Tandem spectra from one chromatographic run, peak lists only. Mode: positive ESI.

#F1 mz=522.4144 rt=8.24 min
| Ion m/z | INTENSITY (%) |
| ----- | ----- |
| 173.152 | 28 |
| 214.154 | 21 |
| 233.177 | 18 |
| 510.892 | 100 |
| 511.394 | 86 |
| 511.898 | 28 |
| 513.369 | 52 |
| 513.874 | 37 |
| 519.408 | 51 |
| 519.906 | 40 |

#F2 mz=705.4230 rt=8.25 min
| Ion m/z | INTENSITY (%) |
| ----- | ----- |
| 194.144 | 11 |
| 283.114 | 12 |
| 365.133 | 60 |
| 366.140 | 14 |
| 405.294 | 15 |
| 521.213 | 12 |
| 544.391 | 14 |
| 585.432 | 100 |
| 586.437 | 25 |
| 603.444 | 14 |

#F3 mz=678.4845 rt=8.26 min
| Ion m/z | INTENSITY (%) |
| ----- | ----- |
| 233.172 | 11 |
| 337.104 | 15 |
| 365.136 | 50 |
| 366.136 | 28 |
| 581.460 | 19 |
| 596.502 | 7 |
| 598.491 | 100 |
| 599.489 | 31 |
| 600.492 | 17 |
| 603.441 | 31 |

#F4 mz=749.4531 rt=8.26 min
| Ion m/z | INTENSITY (%) |
| ----- | ----- |
| 173.154 | 100 |
| 175.135 | 24 |
| 214.152 | 24 |
| 231.195 | 53 |
| 233.176 | 44 |
| 269.720 | 44 |
| 298.743 | 30 |
| 347.283 | 28 |
| 629.458 | 60 |
| 743.060 | 28 |

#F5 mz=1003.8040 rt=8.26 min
| Ion m/z | INTENSITY (%) |
| ----- | ----- |
| 115.112 | 18 |
| 117.091 | 15 |
| 159.135 | 14 |
| 173.154 | 100 |
| 175.134 | 18 |
| 231.195 | 58 |
| 233.176 | 24 |
| 289.239 | 27 |
| 347.278 | 16 |
| 906.671 | 20 |

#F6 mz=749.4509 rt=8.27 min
| Ion m/z | INTENSITY (%) |
| ----- | ----- |
| 115.108 | 28 |
| 117.091 | 28 |
| 173.154 | 100 |
| 214.155 | 28 |
| 231.192 | 46 |
| 233.173 | 33 |
| 269.716 | 41 |
| 289.236 | 30 |
| 298.738 | 49 |
| 629.462 | 70 |

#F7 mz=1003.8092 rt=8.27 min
| Ion m/z | INTENSITY (%) |
| ----- | ----- |
| 115.078 | 18 |
| 115.110 | 25 |
| 173.154 | 100 |
| 231.196 | 95 |
| 232.200 | 16 |
| 233.173 | 27 |
| 289.236 | 21 |
| 347.282 | 27 |
| 906.668 | 25 |
| 911.620 | 17 |

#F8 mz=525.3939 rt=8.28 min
| Ion m/z | INTENSITY (%) |
| ----- | ----- |
| 115.112 | 15 |
| 173.154 | 34 |
| 243.177 | 14 |
| 513.368 | 20 |
| 513.871 | 42 |
| 514.372 | 31 |
| 521.882 | 49 |
| 522.386 | 100 |
| 522.887 | 63 |
| 523.387 | 22 |

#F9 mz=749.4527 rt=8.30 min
| Ion m/z | INTENSITY (%) |
| ----- | ----- |
| 115.113 | 52 |
| 173.152 | 64 |
| 231.196 | 51 |
| 233.173 | 38 |
| 243.174 | 40 |
| 269.719 | 65 |
| 298.740 | 33 |
| 357.289 | 40 |
| 629.459 | 100 |
| 649.482 | 32 |

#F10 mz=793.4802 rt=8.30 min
| Ion m/z | INTENSITY (%) |
| ----- | ----- |
| 337.112 | 18 |
| 365.123 | 23 |
| 673.490 | 100 |
| 674.493 | 41 |
| 692.498 | 34 |
| 705.391 | 19 |
| 706.371 | 16 |
| 713.539 | 41 |
| 789.566 | 15 |
| 791.587 | 15 |

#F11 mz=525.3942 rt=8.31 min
| Ion m/z | INTENSITY (%) |
| ----- | ----- |
| 115.111 | 25 |
| 173.154 | 35 |
| 214.157 | 22 |
| 272.198 | 20 |
| 513.870 | 47 |
| 514.374 | 21 |
| 521.885 | 58 |
| 522.385 | 100 |
| 522.887 | 79 |
| 523.388 | 24 |

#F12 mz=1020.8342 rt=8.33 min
| Ion m/z | INTENSITY (%) |
| ----- | ----- |
| 115.111 | 37 |
| 173.154 | 100 |
| 174.158 | 19 |
| 231.196 | 49 |
| 233.175 | 15 |
| 289.237 | 39 |
| 291.217 | 13 |
| 347.274 | 13 |
| 1003.745 | 27 |
| 1004.756 | 16 |

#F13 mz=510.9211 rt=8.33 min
| Ion m/z | INTENSITY (%) |
| ----- | ----- |
| 115.112 | 46 |
| 173.153 | 100 |
| 214.157 | 29 |
| 231.194 | 42 |
| 233.175 | 28 |
| 243.178 | 21 |
| 269.717 | 26 |
| 289.238 | 23 |
| 298.740 | 30 |
| 405.321 | 20 |

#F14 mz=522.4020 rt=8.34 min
| Ion m/z | INTENSITY (%) |
| ----- | ----- |
| 115.111 | 51 |
| 173.154 | 84 |
| 214.154 | 35 |
| 510.893 | 100 |
| 511.394 | 91 |
| 511.896 | 43 |
| 513.370 | 89 |
| 513.870 | 57 |
| 519.406 | 61 |
| 519.908 | 82 |

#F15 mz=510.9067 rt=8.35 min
| Ion m/z | INTENSITY (%) |
| ----- | ----- |
| 115.110 | 27 |
| 117.090 | 27 |
| 173.154 | 100 |
| 175.132 | 33 |
| 185.134 | 32 |
| 231.197 | 47 |
| 233.174 | 36 |
| 289.237 | 22 |
| 291.225 | 19 |
| 347.279 | 13 |

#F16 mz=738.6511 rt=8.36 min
| Ion m/z | INTENSITY (%) |
| ----- | ----- |
| 145.123 | 100 |
| 146.126 | 12 |
| 173.152 | 14 |
| 174.153 | 11 |
| 217.179 | 35 |
| 233.174 | 10 |
| 262.196 | 11 |
| 289.236 | 55 |
| 433.361 | 18 |
| 721.585 | 18 |

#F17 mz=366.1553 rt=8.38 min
| Ion m/z | INTENSITY (%) |
| ----- | ----- |
| 138.904 | 100 |
| 153.169 | 73 |
| 184.879 | 69 |
| 230.095 | 73 |
| 243.097 | 73 |

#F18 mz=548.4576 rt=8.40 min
| Ion m/z | INTENSITY (%) |
| ----- | ----- |
| 115.109 | 34 |
| 117.088 | 31 |
| 173.154 | 36 |
| 298.742 | 23 |
| 445.336 | 26 |
| 539.911 | 100 |
| 540.414 | 94 |
| 540.916 | 55 |
| 542.388 | 59 |
| 542.887 | 36 |

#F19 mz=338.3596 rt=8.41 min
| Ion m/z | INTENSITY (%) |
| ----- | ----- |
| 100.076 | 93 |
| 123.092 | 79 |
| 130.065 | 96 |
| 165.926 | 71 |
| 170.150 | 75 |
| 177.158 | 71 |
| 205.083 | 75 |
| 287.210 | 82 |
| 303.305 | 100 |
| 321.307 | 82 |

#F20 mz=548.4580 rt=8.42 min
| Ion m/z | INTENSITY (%) |
| ----- | ----- |
| 175.135 | 18 |
| 231.198 | 24 |
| 241.199 | 19 |
| 298.740 | 22 |
| 299.242 | 19 |
| 539.913 | 100 |
| 540.416 | 80 |
| 541.422 | 17 |
| 542.394 | 18 |
| 542.896 | 24 |

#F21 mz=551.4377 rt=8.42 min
| Ion m/z | INTENSITY (%) |
| ----- | ----- |
| 173.154 | 71 |
| 539.914 | 57 |
| 540.417 | 91 |
| 540.914 | 66 |
| 542.390 | 48 |
| 542.887 | 50 |
| 543.386 | 36 |
| 548.426 | 94 |
| 548.928 | 100 |
| 549.433 | 76 |

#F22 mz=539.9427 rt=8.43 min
| Ion m/z | INTENSITY (%) |
| ----- | ----- |
| 115.111 | 63 |
| 173.154 | 100 |
| 175.136 | 43 |
| 231.195 | 48 |
| 233.175 | 29 |
| 269.720 | 83 |
| 270.219 | 39 |
| 289.234 | 25 |
| 298.742 | 59 |
| 347.284 | 26 |

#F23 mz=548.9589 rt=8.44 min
| Ion m/z | INTENSITY (%) |
| ----- | ----- |
| 117.089 | 11 |
| 173.153 | 22 |
| 233.176 | 13 |
| 269.718 | 15 |
| 298.740 | 17 |
| 539.913 | 100 |
| 540.417 | 57 |
| 540.913 | 19 |
| 542.392 | 34 |
| 542.894 | 13 |

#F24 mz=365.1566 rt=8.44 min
| Ion m/z | INTENSITY (%) |
| ----- | ----- |
| 243.096 | 100 |
| 244.101 | 100 |

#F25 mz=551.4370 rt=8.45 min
| Ion m/z | INTENSITY (%) |
| ----- | ----- |
| 117.091 | 26 |
| 173.154 | 59 |
| 539.915 | 90 |
| 540.416 | 89 |
| 540.918 | 46 |
| 542.393 | 75 |
| 542.895 | 58 |
| 548.427 | 71 |
| 548.929 | 100 |
| 549.431 | 68 |

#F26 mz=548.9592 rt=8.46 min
| Ion m/z | INTENSITY (%) |
| ----- | ----- |
| 115.111 | 16 |
| 117.091 | 13 |
| 173.154 | 34 |
| 231.195 | 19 |
| 298.738 | 16 |
| 539.914 | 100 |
| 540.415 | 59 |
| 540.917 | 25 |
| 542.390 | 41 |
| 542.891 | 22 |

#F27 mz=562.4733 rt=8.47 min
| Ion m/z | INTENSITY (%) |
| ----- | ----- |
| 173.152 | 59 |
| 252.166 | 33 |
| 399.824 | 28 |
| 418.894 | 28 |
| 550.877 | 45 |
| 553.924 | 80 |
| 554.427 | 26 |
| 559.391 | 38 |
| 559.859 | 46 |
| 559.897 | 100 |

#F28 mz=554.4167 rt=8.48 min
| Ion m/z | INTENSITY (%) |
| ----- | ----- |
| 173.154 | 10 |
| 214.154 | 10 |
| 272.196 | 9 |
| 542.391 | 14 |
| 542.893 | 25 |
| 543.395 | 18 |
| 550.905 | 46 |
| 551.408 | 100 |
| 551.908 | 79 |
| 552.411 | 17 |

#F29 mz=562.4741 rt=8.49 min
| Ion m/z | INTENSITY (%) |
| ----- | ----- |
| 173.153 | 37 |
| 231.194 | 35 |
| 405.319 | 37 |
| 539.911 | 37 |
| 553.928 | 37 |
| 554.427 | 55 |
| 558.894 | 93 |
| 559.393 | 100 |
| 559.891 | 55 |
| 560.874 | 34 |

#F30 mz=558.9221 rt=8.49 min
| Ion m/z | INTENSITY (%) |
| ----- | ----- |
| 115.110 | 71 |
| 117.092 | 28 |
| 173.154 | 62 |
| 175.133 | 46 |
| 251.164 | 28 |
| 445.270 | 29 |
| 550.377 | 80 |
| 550.883 | 100 |
| 551.380 | 50 |
| 554.421 | 52 |

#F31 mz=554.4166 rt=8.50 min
| Ion m/z | INTENSITY (%) |
| ----- | ----- |
| 173.154 | 19 |
| 214.154 | 12 |
| 231.195 | 7 |
| 542.392 | 13 |
| 542.893 | 27 |
| 543.396 | 19 |
| 550.905 | 63 |
| 551.407 | 100 |
| 551.909 | 55 |
| 552.410 | 21 |

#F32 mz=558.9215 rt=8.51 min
| Ion m/z | INTENSITY (%) |
| ----- | ----- |
| 115.112 | 33 |
| 173.154 | 22 |
| 280.185 | 21 |
| 289.242 | 21 |
| 309.207 | 27 |
| 550.380 | 100 |
| 550.883 | 65 |
| 553.931 | 40 |
| 555.385 | 29 |
| 555.884 | 29 |

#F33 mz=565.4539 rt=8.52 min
| Ion m/z | INTENSITY (%) |
| ----- | ----- |
| 115.110 | 16 |
| 356.790 | 18 |
| 553.927 | 34 |
| 554.439 | 26 |
| 554.929 | 27 |
| 562.367 | 22 |
| 562.440 | 96 |
| 562.945 | 100 |
| 563.444 | 43 |
| 563.942 | 31 |

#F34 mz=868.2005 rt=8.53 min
| Ion m/z | INTENSITY (%) |
| ----- | ----- |
| 115.071 | 37 |
| 173.154 | 100 |
| 175.133 | 63 |
| 231.196 | 34 |
| 233.174 | 44 |
| 255.931 | 40 |
| 327.761 | 35 |
| 337.100 | 49 |
| 550.378 | 40 |
| 815.073 | 46 |

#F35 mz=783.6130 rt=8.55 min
| Ion m/z | INTENSITY (%) |
| ----- | ----- |
| 115.111 | 11 |
| 117.092 | 12 |
| 173.154 | 23 |
| 175.130 | 11 |
| 231.195 | 10 |
| 533.802 | 9 |
| 780.596 | 83 |
| 781.092 | 100 |
| 781.597 | 48 |
| 782.098 | 28 |

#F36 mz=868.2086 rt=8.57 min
| Ion m/z | INTENSITY (%) |
| ----- | ----- |
| 115.075 | 60 |
| 115.114 | 43 |
| 117.092 | 71 |
| 173.152 | 100 |
| 228.812 | 32 |
| 231.196 | 55 |
| 290.237 | 27 |
| 401.265 | 26 |
| 429.270 | 26 |
| 861.150 | 35 |

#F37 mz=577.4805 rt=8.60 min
| Ion m/z | INTENSITY (%) |
| ----- | ----- |
| 173.152 | 49 |
| 231.199 | 24 |
| 241.199 | 20 |
| 269.718 | 17 |
| 561.474 | 18 |
| 568.935 | 100 |
| 569.436 | 48 |
| 569.938 | 19 |
| 570.434 | 21 |
| 571.414 | 40 |

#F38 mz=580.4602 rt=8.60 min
| Ion m/z | INTENSITY (%) |
| ----- | ----- |
| 115.110 | 20 |
| 117.090 | 29 |
| 173.153 | 29 |
| 251.181 | 22 |
| 568.934 | 39 |
| 569.436 | 47 |
| 572.420 | 27 |
| 577.448 | 99 |
| 577.950 | 100 |
| 578.453 | 87 |

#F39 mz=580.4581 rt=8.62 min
| Ion m/z | INTENSITY (%) |
| ----- | ----- |
| 173.154 | 38 |
| 568.937 | 45 |
| 569.436 | 58 |
| 569.942 | 24 |
| 571.412 | 23 |
| 571.916 | 39 |
| 577.448 | 92 |
| 577.951 | 100 |
| 578.451 | 48 |
| 578.957 | 21 |

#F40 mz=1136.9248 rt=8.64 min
| Ion m/z | INTENSITY (%) |
| ----- | ----- |
| 118.092 | 58 |
| 173.158 | 94 |
| 227.155 | 75 |
| 263.121 | 53 |
| 331.244 | 53 |
| 422.053 | 56 |
| 758.513 | 56 |
| 872.682 | 53 |
| 1119.835 | 100 |
| 1135.221 | 56 |

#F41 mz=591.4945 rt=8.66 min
| Ion m/z | INTENSITY (%) |
| ----- | ----- |
| 173.152 | 38 |
| 231.194 | 28 |
| 580.401 | 46 |
| 582.944 | 100 |
| 583.449 | 57 |
| 583.953 | 26 |
| 587.913 | 36 |
| 588.416 | 69 |
| 588.765 | 33 |
| 588.918 | 49 |

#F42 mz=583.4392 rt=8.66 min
| Ion m/z | INTENSITY (%) |
| ----- | ----- |
| 173.153 | 11 |
| 214.154 | 10 |
| 243.176 | 10 |
| 571.412 | 15 |
| 571.913 | 14 |
| 572.416 | 9 |
| 579.926 | 69 |
| 580.427 | 100 |
| 580.928 | 63 |
| 581.429 | 23 |

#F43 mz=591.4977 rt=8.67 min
| Ion m/z | INTENSITY (%) |
| ----- | ----- |
| 173.154 | 30 |
| 233.177 | 17 |
| 249.154 | 19 |
| 568.942 | 18 |
| 582.949 | 100 |
| 583.452 | 48 |
| 587.910 | 28 |
| 588.413 | 54 |
| 588.913 | 56 |
| 589.901 | 14 |

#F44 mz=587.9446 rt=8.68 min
| Ion m/z | INTENSITY (%) |
| ----- | ----- |
| 173.152 | 60 |
| 579.397 | 57 |
| 579.901 | 40 |
| 580.414 | 40 |
| 580.756 | 43 |
| 582.064 | 32 |
| 582.949 | 100 |
| 583.451 | 42 |
| 586.099 | 52 |
| 586.444 | 31 |

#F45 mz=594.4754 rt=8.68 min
| Ion m/z | INTENSITY (%) |
| ----- | ----- |
| 231.196 | 13 |
| 569.432 | 13 |
| 583.449 | 25 |
| 583.964 | 18 |
| 590.886 | 18 |
| 591.392 | 12 |
| 591.466 | 100 |
| 591.965 | 84 |
| 592.467 | 47 |
| 592.966 | 18 |

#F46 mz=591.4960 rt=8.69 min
| Ion m/z | INTENSITY (%) |
| ----- | ----- |
| 117.091 | 24 |
| 173.153 | 63 |
| 568.924 | 36 |
| 580.400 | 34 |
| 582.953 | 100 |
| 583.451 | 48 |
| 587.907 | 38 |
| 588.417 | 63 |
| 588.909 | 36 |
| 589.407 | 27 |

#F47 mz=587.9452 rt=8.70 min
| Ion m/z | INTENSITY (%) |
| ----- | ----- |
| 115.110 | 46 |
| 117.090 | 60 |
| 173.154 | 100 |
| 251.159 | 62 |
| 579.396 | 57 |
| 579.904 | 97 |
| 580.397 | 52 |
| 582.953 | 48 |
| 585.959 | 43 |
| 586.440 | 42 |

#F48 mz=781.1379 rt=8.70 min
| Ion m/z | INTENSITY (%) |
| ----- | ----- |
| 115.111 | 41 |
| 117.092 | 70 |
| 159.137 | 13 |
| 173.153 | 100 |
| 175.132 | 24 |
| 231.194 | 34 |
| 233.173 | 16 |
| 543.387 | 15 |
| 772.075 | 16 |
| 772.575 | 26 |

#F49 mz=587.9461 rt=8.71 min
| Ion m/z | INTENSITY (%) |
| ----- | ----- |
| 115.111 | 62 |
| 231.196 | 51 |
| 233.175 | 45 |
| 309.205 | 45 |
| 579.398 | 100 |
| 579.897 | 47 |
| 580.403 | 41 |
| 582.951 | 89 |
| 586.099 | 79 |
| 586.437 | 71 |

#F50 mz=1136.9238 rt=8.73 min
| Ion m/z | INTENSITY (%) |
| ----- | ----- |
| 115.113 | 39 |
| 117.091 | 28 |
| 173.152 | 100 |
| 231.193 | 49 |
| 264.022 | 22 |
| 289.235 | 32 |
| 333.277 | 21 |
| 347.278 | 51 |
| 1119.822 | 22 |
| 1134.863 | 30 |

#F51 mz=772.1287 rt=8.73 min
| Ion m/z | INTENSITY (%) |
| ----- | ----- |
| 115.112 | 97 |
| 117.091 | 44 |
| 173.153 | 96 |
| 174.158 | 42 |
| 231.194 | 100 |
| 269.716 | 56 |
| 289.237 | 47 |
| 298.736 | 32 |
| 299.244 | 33 |
| 336.764 | 38 |

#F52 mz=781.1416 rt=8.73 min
| Ion m/z | INTENSITY (%) |
| ----- | ----- |
| 115.076 | 14 |
| 115.112 | 83 |
| 117.090 | 61 |
| 173.154 | 100 |
| 175.133 | 33 |
| 231.197 | 40 |
| 233.173 | 35 |
| 289.237 | 15 |
| 311.220 | 13 |
| 772.076 | 16 |

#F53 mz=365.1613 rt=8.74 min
| Ion m/z | INTENSITY (%) |
| ----- | ----- |
| 90.978 | 100 |
| 179.090 | 83 |
| 191.018 | 83 |
| 192.943 | 87 |
| 289.219 | 91 |
| 363.184 | 91 |

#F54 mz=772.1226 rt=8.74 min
| Ion m/z | INTENSITY (%) |
| ----- | ----- |
| 115.112 | 31 |
| 173.152 | 100 |
| 231.194 | 56 |
| 233.174 | 49 |
| 269.719 | 26 |
| 289.238 | 38 |
| 298.740 | 23 |
| 327.761 | 21 |
| 347.279 | 21 |
| 356.781 | 28 |

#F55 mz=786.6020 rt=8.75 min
| Ion m/z | INTENSITY (%) |
| ----- | ----- |
| 115.113 | 5 |
| 173.154 | 7 |
| 231.195 | 3 |
| 243.178 | 3 |
| 543.387 | 3 |
| 783.072 | 51 |
| 783.574 | 100 |
| 784.078 | 55 |
| 784.578 | 16 |
| 785.083 | 3 |

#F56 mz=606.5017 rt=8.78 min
| Ion m/z | INTENSITY (%) |
| ----- | ----- |
| 173.154 | 32 |
| 231.197 | 34 |
| 233.174 | 27 |
| 269.721 | 70 |
| 289.239 | 28 |
| 365.140 | 28 |
| 369.265 | 23 |
| 597.957 | 90 |
| 598.455 | 100 |
| 600.427 | 34 |

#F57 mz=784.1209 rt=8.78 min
| Ion m/z | INTENSITY (%) |
| ----- | ----- |
| 115.111 | 8 |
| 117.090 | 6 |
| 173.154 | 12 |
| 231.195 | 5 |
| 233.175 | 5 |
| 780.598 | 63 |
| 781.097 | 100 |
| 781.598 | 55 |
| 782.100 | 23 |
| 782.599 | 5 |

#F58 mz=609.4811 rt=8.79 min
| Ion m/z | INTENSITY (%) |
| ----- | ----- |
| 173.153 | 26 |
| 233.177 | 14 |
| 243.178 | 18 |
| 597.954 | 15 |
| 598.458 | 40 |
| 600.933 | 14 |
| 606.469 | 100 |
| 606.969 | 79 |
| 607.466 | 36 |
| 607.980 | 39 |

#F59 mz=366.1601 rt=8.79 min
| Ion m/z | INTENSITY (%) |
| ----- | ----- |
| 151.094 | 55 |
| 173.075 | 61 |
| 201.126 | 63 |
| 202.866 | 50 |
| 226.898 | 50 |
| 229.095 | 53 |
| 252.877 | 100 |
| 310.996 | 50 |

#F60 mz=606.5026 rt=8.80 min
| Ion m/z | INTENSITY (%) |
| ----- | ----- |
| 117.091 | 29 |
| 173.153 | 42 |
| 231.195 | 21 |
| 233.176 | 21 |
| 327.760 | 20 |
| 597.953 | 86 |
| 598.455 | 100 |
| 598.958 | 55 |
| 600.436 | 28 |
| 600.936 | 41 |

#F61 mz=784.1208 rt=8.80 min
| Ion m/z | INTENSITY (%) |
| ----- | ----- |
| 115.111 | 5 |
| 117.092 | 5 |
| 173.154 | 15 |
| 175.132 | 4 |
| 231.196 | 4 |
| 780.594 | 57 |
| 781.098 | 100 |
| 781.597 | 48 |
| 782.098 | 20 |
| 782.598 | 9 |

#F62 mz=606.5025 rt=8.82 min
| Ion m/z | INTENSITY (%) |
| ----- | ----- |
| 115.111 | 22 |
| 117.092 | 24 |
| 173.153 | 39 |
| 231.196 | 25 |
| 269.718 | 17 |
| 270.217 | 14 |
| 597.954 | 100 |
| 598.454 | 70 |
| 598.955 | 28 |
| 600.431 | 18 |

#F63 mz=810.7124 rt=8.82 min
| Ion m/z | INTENSITY (%) |
| ----- | ----- |
| 145.122 | 100 |
| 146.124 | 27 |
| 217.179 | 28 |
| 289.238 | 62 |
| 361.297 | 23 |
| 433.356 | 22 |
| 505.411 | 21 |
| 577.460 | 12 |
| 793.639 | 14 |
| 794.640 | 28 |

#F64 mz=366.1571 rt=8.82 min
| Ion m/z | INTENSITY (%) |
| ----- | ----- |
| 107.966 | 54 |
| 161.017 | 59 |
| 243.103 | 100 |
| 244.100 | 38 |
| 364.215 | 49 |

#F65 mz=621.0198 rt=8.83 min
| Ion m/z | INTENSITY (%) |
| ----- | ----- |
| 131.991 | 79 |
| 214.159 | 77 |
| 233.175 | 74 |
| 281.184 | 64 |
| 337.110 | 69 |
| 347.277 | 85 |
| 598.465 | 67 |
| 612.466 | 82 |
| 618.439 | 77 |
| 619.413 | 100 |

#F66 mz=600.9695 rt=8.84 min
| Ion m/z | INTENSITY (%) |
| ----- | ----- |
| 115.111 | 28 |
| 117.091 | 28 |
| 173.153 | 67 |
| 231.196 | 57 |
| 241.200 | 23 |
| 269.719 | 25 |
| 272.199 | 25 |
| 597.951 | 100 |
| 598.455 | 94 |
| 598.959 | 56 |

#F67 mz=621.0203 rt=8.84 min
| Ion m/z | INTENSITY (%) |
| ----- | ----- |
| 117.091 | 77 |
| 173.151 | 70 |
| 231.197 | 59 |
| 298.738 | 47 |
| 611.965 | 49 |
| 617.404 | 49 |
| 617.464 | 54 |
| 618.443 | 77 |
| 619.114 | 55 |
| 619.412 | 100 |

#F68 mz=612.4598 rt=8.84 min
| Ion m/z | INTENSITY (%) |
| ----- | ----- |
| 173.152 | 9 |
| 214.154 | 8 |
| 600.432 | 11 |
| 600.935 | 10 |
| 601.438 | 7 |
| 608.946 | 70 |
| 609.448 | 100 |
| 609.950 | 51 |
| 610.450 | 23 |
| 610.949 | 8 |

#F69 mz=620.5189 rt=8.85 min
| Ion m/z | INTENSITY (%) |
| ----- | ----- |
| 117.092 | 69 |
| 173.154 | 56 |
| 231.192 | 38 |
| 360.287 | 39 |
| 611.969 | 100 |
| 616.933 | 92 |
| 617.434 | 81 |
| 617.805 | 78 |
| 617.934 | 94 |
| 618.436 | 78 |

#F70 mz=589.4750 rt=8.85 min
| Ion m/z | INTENSITY (%) |
| ----- | ----- |
| 115.112 | 28 |
| 117.091 | 45 |
| 173.153 | 100 |
| 174.158 | 26 |
| 175.133 | 35 |
| 231.195 | 33 |
| 233.175 | 31 |
| 291.216 | 19 |
| 349.257 | 32 |
| 407.301 | 17 |

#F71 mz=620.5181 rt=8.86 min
| Ion m/z | INTENSITY (%) |
| ----- | ----- |
| 117.092 | 38 |
| 231.195 | 39 |
| 597.948 | 36 |
| 608.930 | 37 |
| 611.975 | 61 |
| 612.469 | 66 |
| 616.931 | 80 |
| 617.437 | 100 |
| 617.808 | 51 |
| 617.940 | 72 |

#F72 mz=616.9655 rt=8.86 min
| Ion m/z | INTENSITY (%) |
| ----- | ----- |
| 115.112 | 62 |
| 117.088 | 44 |
| 173.152 | 91 |
| 231.193 | 40 |
| 289.244 | 40 |
| 365.141 | 72 |
| 611.965 | 91 |
| 612.464 | 100 |
| 612.964 | 56 |
| 613.428 | 91 |

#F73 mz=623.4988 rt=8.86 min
| Ion m/z | INTENSITY (%) |
| ----- | ----- |
| 115.111 | 12 |
| 231.194 | 10 |
| 598.963 | 7 |
| 612.473 | 7 |
| 612.984 | 8 |
| 620.415 | 9 |
| 620.482 | 75 |
| 620.986 | 100 |
| 621.488 | 41 |
| 621.990 | 15 |

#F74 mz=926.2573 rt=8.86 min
| Ion m/z | INTENSITY (%) |
| ----- | ----- |
| 115.109 | 10 |
| 117.090 | 10 |
| 173.154 | 17 |
| 175.133 | 6 |
| 231.194 | 10 |
| 677.981 | 7 |
| 857.780 | 6 |
| 922.010 | 100 |
| 923.014 | 69 |
| 924.013 | 20 |

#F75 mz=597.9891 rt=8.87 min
| Ion m/z | INTENSITY (%) |
| ----- | ----- |
| 115.112 | 28 |
| 117.091 | 17 |
| 173.154 | 100 |
| 175.133 | 17 |
| 231.196 | 44 |
| 233.175 | 32 |
| 269.719 | 55 |
| 298.741 | 35 |
| 299.242 | 19 |
| 327.762 | 20 |

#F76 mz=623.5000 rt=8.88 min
| Ion m/z | INTENSITY (%) |
| ----- | ----- |
| 115.111 | 10 |
| 117.090 | 7 |
| 173.152 | 10 |
| 597.956 | 7 |
| 619.914 | 16 |
| 620.483 | 79 |
| 620.917 | 7 |
| 620.985 | 100 |
| 621.487 | 62 |
| 621.987 | 11 |

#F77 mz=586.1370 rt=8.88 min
| Ion m/z | INTENSITY (%) |
| ----- | ----- |
| 115.113 | 55 |
| 117.091 | 31 |
| 173.153 | 100 |
| 175.134 | 30 |
| 231.195 | 47 |
| 233.175 | 66 |
| 261.209 | 21 |
| 292.223 | 22 |
| 580.424 | 23 |
| 584.441 | 23 |

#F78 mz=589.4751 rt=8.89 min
| Ion m/z | INTENSITY (%) |
| ----- | ----- |
| 115.112 | 59 |
| 117.091 | 44 |
| 173.154 | 100 |
| 175.134 | 33 |
| 231.196 | 39 |
| 233.174 | 57 |
| 291.218 | 26 |
| 349.257 | 22 |
| 407.299 | 26 |
| 586.100 | 19 |

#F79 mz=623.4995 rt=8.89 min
| Ion m/z | INTENSITY (%) |
| ----- | ----- |
| 117.092 | 7 |
| 173.154 | 11 |
| 598.453 | 7 |
| 612.474 | 9 |
| 619.460 | 7 |
| 619.913 | 9 |
| 620.484 | 100 |
| 620.987 | 81 |
| 621.489 | 50 |
| 621.988 | 10 |

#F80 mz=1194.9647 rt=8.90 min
| Ion m/z | INTENSITY (%) |
| ----- | ----- |
| 117.091 | 62 |
| 173.156 | 66 |
| 538.927 | 59 |
| 611.426 | 100 |
| 631.349 | 50 |
| 636.844 | 66 |
| 915.644 | 62 |

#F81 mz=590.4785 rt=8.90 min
| Ion m/z | INTENSITY (%) |
| ----- | ----- |
| 115.112 | 30 |
| 117.091 | 33 |
| 173.154 | 100 |
| 174.153 | 17 |
| 175.133 | 42 |
| 231.196 | 29 |
| 233.176 | 32 |
| 291.216 | 26 |
| 349.257 | 21 |
| 465.344 | 18 |

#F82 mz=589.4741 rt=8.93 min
| Ion m/z | INTENSITY (%) |
| ----- | ----- |
| 115.112 | 31 |
| 117.091 | 31 |
| 173.153 | 100 |
| 175.133 | 31 |
| 231.196 | 38 |
| 233.174 | 53 |
| 349.258 | 25 |
| 407.301 | 20 |
| 523.377 | 19 |
| 586.434 | 23 |

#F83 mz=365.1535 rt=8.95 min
| Ion m/z | INTENSITY (%) |
| ----- | ----- |
| 107.965 | 100 |
| 109.915 | 54 |
| 149.953 | 54 |
| 165.056 | 51 |
| 181.958 | 62 |
| 213.220 | 57 |
| 251.040 | 51 |
| 252.871 | 51 |
| 297.246 | 65 |
| 342.247 | 68 |

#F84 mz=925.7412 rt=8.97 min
| Ion m/z | INTENSITY (%) |
| ----- | ----- |
| 115.111 | 7 |
| 173.153 | 14 |
| 175.129 | 4 |
| 231.196 | 6 |
| 233.176 | 7 |
| 289.240 | 4 |
| 922.011 | 100 |
| 922.694 | 4 |
| 923.014 | 31 |
| 924.023 | 7 |

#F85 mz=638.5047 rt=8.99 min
| Ion m/z | INTENSITY (%) |
| ----- | ----- |
| 117.092 | 13 |
| 173.152 | 9 |
| 289.240 | 8 |
| 626.974 | 18 |
| 627.478 | 19 |
| 627.982 | 10 |
| 635.491 | 100 |
| 635.992 | 81 |
| 636.492 | 46 |
| 636.989 | 17 |

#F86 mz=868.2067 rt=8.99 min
| Ion m/z | INTENSITY (%) |
| ----- | ----- |
| 115.110 | 100 |
| 117.091 | 34 |
| 173.154 | 92 |
| 174.158 | 36 |
| 175.130 | 54 |
| 231.195 | 51 |
| 233.172 | 36 |
| 347.278 | 33 |
| 487.321 | 37 |
| 859.637 | 31 |

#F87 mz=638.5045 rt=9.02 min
| Ion m/z | INTENSITY (%) |
| ----- | ----- |
| 115.112 | 16 |
| 117.091 | 9 |
| 173.152 | 18 |
| 626.975 | 20 |
| 627.476 | 17 |
| 629.957 | 10 |
| 635.491 | 100 |
| 635.992 | 90 |
| 636.494 | 44 |
| 636.996 | 18 |

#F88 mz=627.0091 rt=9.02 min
| Ion m/z | INTENSITY (%) |
| ----- | ----- |
| 115.111 | 28 |
| 173.153 | 100 |
| 175.131 | 39 |
| 231.194 | 46 |
| 233.176 | 35 |
| 269.718 | 62 |
| 298.745 | 30 |
| 327.763 | 41 |
| 624.794 | 36 |
| 625.132 | 42 |

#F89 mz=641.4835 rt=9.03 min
| Ion m/z | INTENSITY (%) |
| ----- | ----- |
| 173.154 | 9 |
| 214.155 | 3 |
| 243.172 | 4 |
| 629.455 | 6 |
| 629.956 | 8 |
| 637.967 | 73 |
| 638.470 | 100 |
| 638.970 | 58 |
| 639.469 | 17 |
| 639.974 | 8 |

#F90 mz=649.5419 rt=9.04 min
| Ion m/z | INTENSITY (%) |
| ----- | ----- |
| 107.049 | 24 |
| 173.154 | 40 |
| 185.137 | 24 |
| 337.105 | 100 |
| 612.983 | 23 |
| 638.470 | 38 |
| 645.954 | 40 |
| 646.452 | 57 |
| 646.963 | 69 |
| 647.452 | 43 |

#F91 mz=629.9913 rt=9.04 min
| Ion m/z | INTENSITY (%) |
| ----- | ----- |
| 115.111 | 33 |
| 117.090 | 37 |
| 173.153 | 70 |
| 231.195 | 56 |
| 233.175 | 29 |
| 269.720 | 24 |
| 298.740 | 35 |
| 626.976 | 78 |
| 627.477 | 100 |
| 627.976 | 86 |

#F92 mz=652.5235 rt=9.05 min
| Ion m/z | INTENSITY (%) |
| ----- | ----- |
| 115.113 | 21 |
| 117.091 | 12 |
| 337.103 | 18 |
| 626.983 | 9 |
| 640.998 | 15 |
| 648.929 | 10 |
| 649.505 | 100 |
| 650.005 | 79 |
| 650.512 | 29 |
| 651.012 | 18 |

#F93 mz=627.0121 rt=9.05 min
| Ion m/z | INTENSITY (%) |
| ----- | ----- |
| 115.112 | 55 |
| 117.091 | 42 |
| 173.153 | 100 |
| 231.196 | 57 |
| 233.176 | 30 |
| 243.177 | 21 |
| 269.719 | 38 |
| 272.198 | 22 |
| 298.741 | 36 |
| 327.761 | 21 |

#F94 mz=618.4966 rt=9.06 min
| Ion m/z | INTENSITY (%) |
| ----- | ----- |
| 115.111 | 46 |
| 117.091 | 32 |
| 173.152 | 100 |
| 175.132 | 38 |
| 231.195 | 27 |
| 233.175 | 29 |
| 289.239 | 36 |
| 291.216 | 46 |
| 349.256 | 18 |
| 425.303 | 19 |

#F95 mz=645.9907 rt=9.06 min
| Ion m/z | INTENSITY (%) |
| ----- | ----- |
| 115.112 | 46 |
| 117.091 | 42 |
| 173.154 | 39 |
| 637.437 | 81 |
| 637.944 | 62 |
| 638.446 | 52 |
| 640.995 | 35 |
| 641.476 | 45 |
| 641.958 | 62 |
| 642.454 | 100 |

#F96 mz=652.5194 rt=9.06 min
| Ion m/z | INTENSITY (%) |
| ----- | ----- |
| 173.152 | 8 |
| 174.154 | 7 |
| 640.985 | 9 |
| 641.992 | 9 |
| 648.941 | 8 |
| 649.430 | 11 |
| 649.504 | 100 |
| 650.007 | 87 |
| 650.507 | 44 |
| 651.008 | 14 |

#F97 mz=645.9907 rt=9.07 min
| Ion m/z | INTENSITY (%) |
| ----- | ----- |
| 115.111 | 45 |
| 117.090 | 58 |
| 173.152 | 75 |
| 231.195 | 42 |
| 627.478 | 34 |
| 637.936 | 44 |
| 640.993 | 43 |
| 641.953 | 100 |
| 642.454 | 75 |
| 642.969 | 37 |

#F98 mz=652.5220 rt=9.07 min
| Ion m/z | INTENSITY (%) |
| ----- | ----- |
| 115.112 | 5 |
| 173.155 | 6 |
| 640.992 | 6 |
| 648.930 | 7 |
| 649.437 | 12 |
| 649.505 | 100 |
| 649.945 | 5 |
| 650.007 | 69 |
| 650.508 | 38 |
| 651.005 | 14 |

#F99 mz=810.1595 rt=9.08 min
| Ion m/z | INTENSITY (%) |
| ----- | ----- |
| 115.111 | 100 |
| 117.091 | 52 |
| 173.154 | 53 |
| 174.157 | 53 |
| 175.129 | 50 |
| 231.194 | 58 |
| 233.171 | 56 |
| 640.444 | 92 |
| 641.457 | 64 |
| 802.116 | 50 |

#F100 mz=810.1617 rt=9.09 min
| Ion m/z | INTENSITY (%) |
| ----- | ----- |
| 115.111 | 74 |
| 117.090 | 62 |
| 175.133 | 53 |
| 231.197 | 50 |
| 233.178 | 50 |
| 369.259 | 71 |
| 640.447 | 100 |
| 640.930 | 64 |
| 641.467 | 78 |
| 641.944 | 61 |

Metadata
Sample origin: Homo sapiens
MS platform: maXis
Preparation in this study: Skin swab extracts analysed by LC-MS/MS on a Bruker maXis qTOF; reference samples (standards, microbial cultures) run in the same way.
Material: skin swab
Title: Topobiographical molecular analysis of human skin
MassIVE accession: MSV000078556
